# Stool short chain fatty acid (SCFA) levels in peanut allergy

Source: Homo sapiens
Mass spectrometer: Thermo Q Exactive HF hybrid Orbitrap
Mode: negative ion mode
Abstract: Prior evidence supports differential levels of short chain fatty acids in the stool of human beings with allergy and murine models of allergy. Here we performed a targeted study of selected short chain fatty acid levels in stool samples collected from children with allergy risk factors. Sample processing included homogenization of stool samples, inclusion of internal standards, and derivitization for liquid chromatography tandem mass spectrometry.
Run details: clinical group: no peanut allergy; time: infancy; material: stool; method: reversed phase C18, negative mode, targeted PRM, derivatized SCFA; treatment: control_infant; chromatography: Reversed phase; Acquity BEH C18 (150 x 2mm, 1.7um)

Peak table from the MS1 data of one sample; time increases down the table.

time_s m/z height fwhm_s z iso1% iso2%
365 180.9287 1.2e4 3 - - -
365 263.1505 8.6e3 36 - - -
365 222.9062 5.7e3 9 - - -
365 492.8067 5.3e3 9 - - -
365 157.0863 8.7e3 55 - - -
365 314.0823 7.1e3 3 - - -
365 224.8830 5.5e3 9 - - -
365 190.9042 5.4e3 3 - - -
365 240.9249 5.1e3 2 - - -
365 301.9416 6.3e3 2 - - -
365 240.9943 6.2e3 4 - - -
365 345.8649 4.7e3 15 - - -
366 266.0788 2.8e4 4 - - -
366 184.9184 1.3e4 27 - - -
366 325.9070 6.5e3 32 - - -
366 154.9275 4.8e3 7 - - -
366 215.0098 2.1e4 1 - - -
366 181.0160 1.2e4 9 - - -
366 172.8675 6.9e3 25 - - -
366 179.0345 6.4e3 27 - - -
366 199.0973 5.3e3 5 - - -
366 249.0306 5.2e3 23 - - -
366 196.0694 4.9e3 4 - - -
367 259.9097 1.9e4 68 - - -
367 194.9665 5.5e3 14 - - -
367 230.7664 5.3e3 4 - - -
367 224.9135 9.7e3 24 - - -
367 416.1433 1.2e4 3 - - -
367 389.1244 1.0e4 3 - - -
367 273.9238 9.7e3 63 - - -
367 344.9797 5.4e3 13 - - -
368 421.1353 5.9e3 2 - - -
368 231.9557 5.9e3 30 - - -
368 411.8822 4.9e3 5 - - -
368 324.9087 5.5e3 9 - - -
368 222.9196 5.3e3 7 - - -
368 280.9393 4.7e3 5 - - -
368 182.9212 2.8e4 10 - - -
368 174.9151 2.2e4 2 - - -
368 235.8632 1.2e4 3 - - -
368 180.9304 1.0e4 4 - - -
368 190.8881 9.6e3 60 - - -
368 160.8414 8.9e3 28 - - -
368 167.0708 5.4e3 5 - - -
369 295.8823 6.6e3 9 - - -
369 290.9496 5.8e3 18 - - -
369 295.9058 5.6e3 19 - - -
369 256.9375 5.5e3 11 - - -
369 236.9124 4.7e3 1 - - -
369 154.9458 5.0e3 5 - - -
369 317.8927 5.7e3 15 - - -
369 228.9942 5.6e3 5 - - -
370 199.8992 1.3e4 4 - - -
370 290.8740 5.6e3 8 - - -
370 155.0707 5.4e3 11 - - -
370 250.8844 5.1e3 8 - - -
370 282.8802 4.7e3 14 - - -
370 235.9906 1.4e4 14 - - -
370 411.8557 7.3e3 38 - - -
370 422.9458 5.8e3 6 - - -
370 283.9547 5.1e3 5 - - -
370 300.9197 5.1e3 11 - - -
370 369.9225 5.1e3 3 - - -
370 332.9327 4.7e3 5 - - -
370 174.9965 2.4e4 5 - - -
370 344.1105 1.6e4 3 - - -
370 292.9095 1.5e4 65 - - -
370 181.9372 9.8e3 30 - - -
370 475.8607 4.8e3 4 - - -
371 171.0658 2.4e4 63 - - -
371 241.1025 1.2e4 3 - - -
371 181.0159 1.2e4 4 - - -
371 278.9716 9.6e3 3 - - -
371 180.8129 8.2e3 1 - - -
371 250.0473 6.5e3 3 - - -
371 166.9427 5.9e3 17 - - -
371 284.9324 5.0e3 5 - - -
371 406.0925 1.2e4 2 - - -
371 207.9759 5.9e3 20 - - -
371 482.8783 5.0e3 4 - - -
371 423.0087 1.1e4 3 - - -
371 197.0429 5.5e3 22 - - -
371 181.9170 1.1e4 57 - - -
371 384.1105 5.3e3 2 - - -
371 324.9432 5.3e3 4 - - -
371 303.9326 4.7e3 4 - - -
372 389.1023 9.2e3 2 - - -
372 492.8067 5.8e3 4 - - -
372 468.8978 5.1e3 4 - - -
372 441.8936 4.9e3 6 - - -
372 238.0835 1.4e4 3 - - -
372 334.8813 6.1e3 23 - - -
372 183.9127 5.9e3 6 - - -
372 199.8991 1.0e4 3 - - -
372 481.8776 5.3e3 26 - - -
372 261.1349 9.3e3 20 - - -
372 266.9104 4.6e3 3 - - -
372 159.8862 4.6e3 2 - - -
373 184.9500 5.3e3 12 - - -
373 420.8605 6.9e3 27 - - -
373 174.9143 2.3e4 5 - - -
373 293.8854 1.6e4 65 - - -
373 235.8622 1.3e4 12 - - -
373 180.9294 1.2e4 5 - - -
373 423.8438 6.4e3 5 - - -
373 156.9151 5.6e3 14 - - -
373 185.0428 5.5e3 2 - - -
373 276.9225 5.3e3 8 - - -
373 265.9282 4.6e3 2 - - -
373 199.9394 7.4e3 13 - - -
373 240.9032 4.7e3 3 - - -
374 168.9055 6.2e3 20 - - -
374 204.9367 5.8e3 12 - - -
374 312.0667 7.6e3 2 - - -
374 207.8780 6.8e3 15 - - -
374 166.0137 5.4e3 3 - - -
374 193.0503 4.7e3 3 - - -
374 197.9228 9.4e3 39 - - -
374 353.9595 7.3e3 2 - - -
374 272.9448 7.0e3 23 - - -
374 249.9052 6.9e3 33 - - -
374 366.8882 6.5e3 47 - - -
374 287.9132 5.6e3 27 - - -
374 209.8337 5.3e3 8 - - -
374 354.8964 5.2e3 10 - - -
374 263.8898 4.8e3 2 - - -
374 348.8599 4.8e3 3 - - -
375 390.8927 6.4e3 6 - - -
375 320.0642 6.4e3 2 - - -
375 377.8582 6.0e3 6 - - -
375 171.9406 4.7e3 2 - - -
375 193.9264 5.7e3 17 - - -
375 185.0815 9.7e3 22 - - -
375 214.9486 6.6e3 12 - - -
375 177.9518 5.4e3 5 - - -
375 281.8552 4.9e3 4 - - -
375 271.9024 5.0e3 3 - - -
376 250.8878 9.3e3 62 - - -
376 180.8128 8.3e3 4 - - -
376 243.0115 5.8e3 7 - - -
376 377.8446 4.8e3 4 - - -
376 162.9819 4.8e3 5 - - -
376 280.9385 4.6e3 3 - - -
376 339.9124 1.1e4 28 - - -
376 469.9140 6.0e3 39 - - -
376 380.9236 5.3e3 16 - - -
376 369.9224 5.2e3 5 - - -
376 363.8766 4.7e3 6 - - -
376 235.9911 1.2e4 6 - - -
376 181.0162 1.0e4 6 - - -
376 218.9703 9.4e3 32 - - -
376 207.9845 6.4e3 6 - - -
376 377.0173 6.0e3 3 - - -
376 282.8802 5.2e3 3 - - -
376 482.8783 5.0e3 9 - - -
376 155.0455 4.7e3 5 - - -
376 227.9669 6.4e3 35 - - -
376 220.9129 5.7e3 17 - - -
377 360.0396 2.3e4 3 - - -
377 413.0093 1.6e4 3 - - -
377 244.9399 8.3e3 32 - - -
377 270.9490 6.3e3 19 - - -
377 158.0145 6.3e3 31 - - -
377 266.9904 5.1e3 4 - - -
377 415.0063 4.9e3 3 - - -
377 414.0904 2.7e4 3 1 23 -
377 469.0435 2.6e4 3 - - -
377 423.0381 2.6e4 3 1 29 -
377 215.0098 2.6e4 3 - - -
377 376.0828 2.3e4 3 - - -
377 164.9283 2.2e4 3 - - -
377 408.0734 2.1e4 3 - - -
377 358.0416 2.0e4 4 - - -
377 380.0406 1.9e4 3 - - -
377 368.1471 1.6e4 3 - - -
377 199.8993 1.1e4 6 - - -
377 411.9908 9.9e3 2 - - -
377 413.9883 8.7e3 4 - - -
377 239.0151 8.6e3 35 - - -
377 443.8319 7.9e3 42 - - -
377 315.0898 7.7e3 3 - - -
377 187.9341 7.3e3 8 - - -
377 384.8632 7.0e3 61 - - -
377 254.9419 6.9e3 22 - - -
377 226.9007 6.6e3 7 - - -
377 380.0092 6.6e3 2 - - -
377 382.0361 6.4e3 2 - - -
377 210.9294 5.8e3 4 - - -
377 291.1102 5.6e3 3 - - -
377 275.1145 4.9e3 8 - - -
377 384.0767 4.9e3 2 - - -
377 158.8924 4.9e3 8 - - -
378 174.9957 2.0e4 3 - - -
378 382.0795 1.7e4 3 - - -
378 402.9805 1.5e4 4 - - -
378 342.1080 1.5e4 4 - - -
378 379.0013 1.4e4 3 - - -
378 237.9247 1.0e4 9 - - -
378 460.0963 9.4e3 2 - - -
378 180.8121 9.4e3 17 - - -
